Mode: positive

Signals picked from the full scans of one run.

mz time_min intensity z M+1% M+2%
595.593 17.09 3.5e1 - - -
706.517 17.09 2.0e1 - - -
714.694 17.09 1.9e1 - - -
556.581 17.09 1.8e1 - - -
482.465 17.09 1.4e1 - - -
419.318 17.10 3.1e1 - - -
575.521 17.10 2.8e1 - - -
149.027 17.10 1.5e1 - - -
532.489 17.10 1.2e1 - - -
331.212 17.10 1.0e1 - - -
662.656 17.11 3.6e1 1 65 -
574.533 17.11 3.4e1 - - -
704.697 17.11 3.3e1 - - -
591.565 17.11 3.3e1 - - -
540.552 17.11 3.1e1 - - -
660.641 17.11 3.1e1 - - -
680.485 17.11 3.0e1 - - -
736.548 17.11 2.9e1 - - -
584.622 17.11 2.1e1 - - -
158.967 17.11 1.7e1 - - -
642.609 17.12 2.5e1 - - -
753.562 17.12 2.1e1 - - -
641.573 17.12 1.8e1 - - -
542.574 17.12 1.3e1 - - -
618.599 17.12 3.6e1 - - -
602.571 17.12 3.2e1 - - -
615.562 17.12 2.7e1 - - -
601.553 17.12 2.7e1 - - -
520.493 17.12 2.2e1 - - -
539.543 17.13 2.3e1 - - -
506.457 17.13 1.6e1 - - -
498.518 17.13 1.6e1 - - -
645.602 17.14 3.4e1 - - -
685.213 17.14 2.4e1 - - -
682.661 17.14 2.2e1 - - -
635.634 17.15 3.5e1 - - -
512.521 17.15 2.4e1 - - -
546.507 17.15 2.2e1 - - -
597.620 17.15 2.1e1 - - -
226.962 17.15 2.0e1 - - -
699.233 17.15 1.8e1 - - -
507.483 17.15 1.6e1 - - -
494.459 17.15 1.4e1 - - -
511.511 17.15 1.3e1 - - -
500.527 17.15 1.2e1 - - -
581.578 17.16 3.5e1 - - -
562.526 17.16 3.1e1 - - -
629.597 17.16 2.6e1 - - -
525.523 17.16 2.2e1 - - -
734.746 17.16 2.1e1 - - -
559.508 17.16 1.5e1 - - -
103.958 17.17 2.5e1 - - -
686.218 17.17 2.1e1 - - -
685.644 17.17 1.4e1 - - -
524.523 17.17 3.1e1 - - -
611.642 17.17 2.6e1 - - -
547.504 17.17 2.5e1 - - -
112.089 17.17 1.6e1 - - -
655.559 17.17 1.3e1 - - -
190.906 17.17 7.8e0 - - -
614.556 17.18 3.4e1 - - -
553.541 17.18 2.8e1 - - -
487.386 17.18 2.2e1 - - -
217.106 17.18 2.1e1 - - -
158.966 17.18 1.7e1 - - -
602.551 17.19 3.2e1 - - -
588.543 17.19 3.1e1 - - -
665.659 17.19 2.9e1 - - -
265.962 17.19 2.5e1 - - -
760.723 17.19 1.7e1 - - -
442.321 17.19 1.1e1 - - -
649.639 17.20 3.6e1 - - -
642.602 17.20 3.0e1 - - -
441.308 17.20 2.9e1 - - -
355.287 17.20 2.6e1 - - -
523.504 17.20 1.9e1 - - -
658.622 17.21 3.7e1 - - -
652.668 17.22 3.4e1 - - -
537.514 17.22 2.3e1 - - -
508.485 17.22 2.1e1 - - -
468.466 17.22 1.1e1 - - -
631.605 17.23 2.9e1 - - -
124.089 17.23 1.4e1 - - -
560.524 17.23 3.3e1 - - -
615.552 17.23 3.1e1 - - -
589.549 17.23 3.0e1 - - -
601.557 17.23 2.5e1 - - -
520.490 17.23 2.3e1 - - -
730.726 17.23 2.3e1 - - -
112.086 17.23 1.3e1 - - -
394.355 17.23 6.1e0 - - -
587.530 17.24 2.5e1 - - -
709.673 17.24 1.8e1 - - -
528.559 17.24 1.6e1 - - -
171.150 17.24 1.0e1 - - -
732.707 17.25 2.3e1 - - -
557.474 17.25 1.4e1 - - -
704.692 17.26 3.4e1 - - -
226.956 17.26 3.3e1 - - -
690.678 17.26 3.2e1 - - -
672.639 17.26 2.9e1 - - -
661.649 17.26 2.4e1 - - -
581.577 17.27 3.2e1 - - -
549.506 17.27 2.5e1 - - -
570.597 17.27 2.5e1 - - -
663.473 17.27 1.8e1 - - -
574.536 17.28 2.9e1 - - -
510.499 17.28 2.2e1 - - -
533.491 17.28 1.9e1 - - -
102.093 17.28 1.5e1 - - -
518.474 17.28 1.1e1 - - -
588.552 17.28 3.5e1 - - -
563.524 17.28 3.5e1 - - -
603.555 17.28 2.7e1 - - -
149.934 17.28 1.7e1 - - -
111.023 17.28 1.3e1 - - -
112.111 17.28 1.2e1 - - -
190.901 17.28 8.1e0 - - -
657.623 17.29 2.5e1 - - -
494.469 17.29 1.8e1 - - -
698.642 17.29 1.3e1 - - -
413.269 17.30 3.3e1 - - -
927.251 17.30 6.1e0 - - -
716.702 17.31 2.7e1 - - -
551.529 17.31 2.6e1 - - -
520.498 17.31 2.0e1 - - -
627.560 17.31 1.8e1 - - -
265.967 17.32 2.5e1 - - -
740.713 17.32 1.3e1 - - -
111.017 17.32 7.1e0 - - -
631.584 17.33 3.5e1 - - -
217.110 17.33 2.9e1 - - -
158.965 17.33 1.8e1 - - -
130.162 17.33 6.1e0 - - -
616.591 17.34 2.7e1 - - -
129.989 17.34 1.8e1 - - -
124.090 17.34 1.2e1 - - -
562.528 17.34 3.1e1 - - -
531.397 17.34 2.7e1 - - -
537.523 17.34 2.0e1 - - -
103.957 17.34 1.7e1 - - -
171.146 17.34 9.1e0 - - -
576.551 17.35 3.5e1 - - -
443.347 17.35 3.3e1 - - -
649.645 17.35 3.3e1 - - -
642.595 17.35 2.6e1 - - -
675.646 17.35 2.5e1 - - -
518.484 17.35 2.0e1 - - -
587.527 17.35 1.9e1 - - -
597.632 17.35 1.6e1 - - -
794.732 17.35 1.3e1 - - -
478.433 17.35 1.2e1 - - -
560.523 17.36 2.6e1 - - -
569.591 17.36 2.4e1 - - -
359.241 17.36 1.0e1 - - -
658.625 17.37 3.6e1 - - -
217.106 17.37 2.9e1 - - -
673.639 17.37 2.3e1 - - -
339.354 17.37 2.1e1 - - -
534.501 17.37 2.0e1 - - -
508.490 17.37 1.8e1 - - -
570.572 17.37 1.6e1 - - -
505.458 17.37 1.4e1 - - -
704.694 17.38 3.3e1 - - -
601.540 17.38 2.9e1 - - -
537.516 17.38 2.7e1 - - -
571.482 17.38 1.3e1 - - -
551.537 17.39 2.5e1 - - -
613.538 17.39 1.8e1 - - -
712.668 17.39 1.5e1 - - -
129.992 17.39 2.2e1 - - -
748.720 17.39 1.6e1 - - -
602.560 17.40 3.5e1 - - -
536.519 17.40 3.4e1 - - -
617.569 17.40 3.3e1 - - -
567.568 17.40 2.8e1 - - -
391.293 17.40 2.4e1 - - -
597.612 17.40 2.3e1 - - -
726.684 17.40 1.7e1 - - -
466.423 17.40 1.3e1 - - -
331.217 17.40 1.3e1 - - -
170.099 17.40 1.3e1 - - -
229.144 17.40 1.3e1 - - -
529.451 17.40 1.3e1 - - -
645.592 17.41 3.4e1 - - -
656.604 17.41 2.9e1 - - -
587.521 17.41 2.6e1 - - -
555.584 17.41 1.9e1 - - -
130.162 17.41 6.3e0 - - -
226.959 17.42 3.0e1 - - -
643.597 17.42 2.6e1 - - -
574.520 17.42 2.6e1 - - -
710.673 17.42 2.4e1 - - -
581.572 17.43 3.7e1 - - -
664.671 17.43 3.5e1 - - -
635.625 17.43 3.5e1 - - -
609.597 17.44 3.6e1 - - -
629.566 17.44 2.7e1 - - -
102.093 17.44 2.5e1 - - -
543.455 17.44 1.4e1 - - -
532.489 17.45 2.0e1 - - -
509.485 17.45 1.3e1 - - -
136.025 17.45 1.1e1 - - -
600.548 17.45 2.7e1 - - -
512.519 17.45 2.0e1 - - -
591.565 17.46 3.4e1 - - -
562.530 17.46 3.3e1 - - -
647.629 17.46 3.3e1 - - -
657.617 17.46 2.6e1 - - -
549.509 17.46 2.4e1 - - -
215.132 17.46 1.9e1 - - -
544.490 17.46 1.8e1 - - -
528.566 17.46 1.5e1 - - -
522.503 17.47 2.7e1 - - -
615.542 17.47 2.5e1 - - -
534.500 17.47 2.5e1 - - -
493.453 17.47 1.1e1 - - -
760.758 17.47 1.0e1 - - -
633.620 17.48 3.4e1 - - -
577.553 17.48 2.8e1 - - -
684.643 17.48 2.4e1 - - -
494.475 17.48 1.9e1 - - -
714.662 17.48 1.8e1 - - -
705.686 17.48 1.7e1 - - -
124.094 17.48 1.2e1 - - -
171.185 17.48 6.9e0 - - -
676.676 17.49 3.7e1 - - -
581.579 17.49 2.8e1 - - -
547.501 17.49 2.4e1 - - -
549.526 17.49 2.3e1 - - -
105.954 17.49 9.1e0 - - -
554.566 17.50 3.5e1 - - -
564.541 17.50 3.4e1 - - -
265.972 17.50 3.3e1 - - -
720.703 17.50 2.5e1 1 52 -
571.474 17.50 1.7e1 - - -
505.439 17.50 1.5e1 - - -
359.236 17.50 8.8e0 - - -
170.103 17.50 8.6e0 - - -
517.458 17.50 8.1e0 - - -
469.929 17.50 6.9e0 - - -
593.591 17.50 3.5e1 - - -
577.542 17.50 3.3e1 - - -
619.605 17.50 3.1e1 - - -
700.673 17.50 2.6e1 - - -
217.107 17.50 2.5e1 - - -
537.521 17.50 2.3e1 - - -
556.577 17.50 2.3e1 - - -
503.442 17.50 9.1e0 - - -
301.164 17.50 9.1e0 - - -
197.985 17.50 8.1e0 - - -
129.989 17.51 2.5e1 - - -
508.486 17.51 2.2e1 - - -
124.087 17.51 1.2e1 - - -
483.456 17.51 1.1e1 - - -
136.021 17.51 8.1e0 - - -
595.605 17.52 3.6e1 - - -
690.686 17.52 3.0e1 - - -
589.546 17.52 2.7e1 - - -
498.505 17.52 1.9e1 - - -
584.589 17.52 1.8e1 - - -
738.717 17.52 1.3e1 - - -
692.693 17.53 3.4e1 - - -
565.547 17.53 3.1e1 - - -
522.514 17.53 2.4e1 - - -
668.612 17.53 2.3e1 - - -
704.666 17.54 3.3e1 - - -
593.575 17.54 2.8e1 - - -
643.585 17.54 2.1e1 - - -
532.486 17.54 1.6e1 - - -
642.598 17.55 3.3e1 - - -
158.970 17.55 2.8e1 - - -
519.467 17.55 1.8e1 - - -
541.567 17.55 1.5e1 - - -
514.543 17.55 1.3e1 - - -
480.445 17.55 1.2e1 - - -
250.185 17.55 1.2e1 - - -
623.613 17.56 3.5e1 - - -
682.658 17.56 2.7e1 - - -
631.592 17.56 3.2e1 - - -
581.597 17.56 3.0e1 - - -
651.654 17.56 2.3e1 - - -
147.937 17.56 1.5e1 - - -
182.192 17.57 3.5e1 - - -
112.089 17.57 1.6e1 - - -
677.670 17.57 1.5e1 - - -
659.607 17.58 2.8e1 - - -
539.541 17.58 2.0e1 - - -
692.706 17.59 3.4e1 - - -
781.199 17.59 1.8e1 - - -
582.587 17.60 3.5e1 - - -
217.112 17.60 2.1e1 - - -
570.609 17.60 1.5e1 - - -
250.169 17.60 6.9e0 - - -
623.628 17.61 3.3e1 - - -
675.517 17.61 7.5e0 - - -
630.600 17.61 3.5e1 - - -
145.991 17.61 3.2e1 - - -
145.988 17.62 3.7e1 - - -
642.589 17.62 2.6e1 - - -
522.518 17.62 2.4e1 - - -
537.915 17.62 2.0e1 - - -
559.507 17.63 2.4e1 - - -
938.777 17.63 1.8e1 - - -
689.660 17.63 1.6e1 - - -
701.640 17.63 1.6e1 - - -
566.906 17.64 3.6e1 - - -
469.935 17.64 3.0e1 - - -
693.633 17.64 2.8e1 - - -
572.506 17.64 2.2e1 - - -
735.682 17.64 1.4e1 - - -
705.843 17.64 1.3e1 - - -
634.873 17.65 3.2e1 - - -
603.547 17.65 2.7e1 - - -
413.269 17.65 2.1e1 - - -
487.375 17.65 1.6e1 - - -
462.863 17.65 1.4e1 - - -
710.670 17.66 3.1e1 - - -
638.657 17.66 3.1e1 - - -
530.842 17.66 2.7e1 - - -
530.465 17.66 1.6e1 - - -
568.574 17.67 3.4e1 - - -
273.172 17.67 3.3e1 - - -
627.577 17.67 3.0e1 - - -
673.646 17.67 1.8e1 - - -
643.583 17.67 3.1e1 - - -
658.628 17.67 3.0e1 - - -
589.553 17.67 2.9e1 - - -
619.590 17.68 3.6e1 - - -
538.541 17.68 3.3e1 - - -
575.526 17.68 3.2e1 - - -
645.593 17.68 2.7e1 - - -
145.988 17.68 2.1e1 - - -
712.659 17.68 2.0e1 - - -
609.464 17.69 3.6e1 - - -
562.538 17.69 3.1e1 - - -
659.629 17.69 2.8e1 - - -
535.499 17.69 2.1e1 - - -
544.476 17.69 2.0e1 - - -
571.493 17.69 1.9e1 - - -
406.343 17.69 1.4e1 - - -
603.558 17.70 3.7e1 - - -
613.561 17.70 3.4e1 - - -
572.519 17.70 2.3e1 - - -
558.511 17.70 2.0e1 - - -
512.513 17.70 1.7e1 - - -
541.465 17.70 9.1e0 - - -
672.638 17.71 2.8e1 - - -
655.596 17.71 2.8e1 - - -
510.503 17.71 2.3e1 - - -
685.630 17.71 2.0e1 - - -
217.109 17.72 1.8e1 - - -
560.513 17.72 3.2e1 - - -
567.571 17.72 2.6e1 - - -
531.458 17.72 2.0e1 - - -
569.581 17.72 1.9e1 - - -
555.448 17.72 1.5e1 - - -
680.703 17.73 2.8e1 - - -
670.631 17.73 2.8e1 - - -
401.941 17.73 2.3e1 - - -
517.452 17.73 1.4e1 - - -
591.561 17.74 3.2e1 - - -
671.640 17.74 2.3e1 - - -
537.922 17.74 1.5e1 - - -
506.460 17.74 1.4e1 - - -
499.517 17.74 1.1e1 - - -
569.858 17.74 9.1e0 - - -
536.518 17.75 3.1e1 - - -
702.684 17.75 2.3e1 - - -
640.585 17.75 2.0e1 - - -
597.510 17.75 1.7e1 - - -
626.548 17.75 1.5e1 - - -
563.523 17.76 3.2e1 - - -
686.658 17.76 2.6e1 - - -
684.639 17.76 2.4e1 - - -
215.128 17.76 2.2e1 - - -
507.484 17.76 1.7e1 - - -
170.104 17.76 1.2e1 - - -
581.568 17.77 3.6e1 - - -
657.599 17.77 2.4e1 - - -
600.554 17.77 2.2e1 - - -
147.985 17.77 1.1e1 - - -
647.632 17.78 3.3e1 - - -
524.524 17.78 2.8e1 - - -
545.481 17.78 2.4e1 - - -
547.501 17.78 2.1e1 - - -
588.561 17.78 3.4e1 - - -
522.509 17.78 2.7e1 - - -
575.527 17.78 2.6e1 - - -
696.668 17.78 2.5e1 - - -
557.473 17.78 1.8e1 - - -
741.866 17.78 7.1e0 - - -
178.994 17.82 2.6e1 - - -
504.719 17.83 1.8e1 - - -
126.965 17.84 3.3e1 - - -
359.811 17.85 2.2e1 - - -
163.991 17.86 2.9e1 - - -
110.522 17.86 2.5e1 - - -
456.765 17.86 1.6e1 - - -
477.725 17.88 2.5e1 - - -
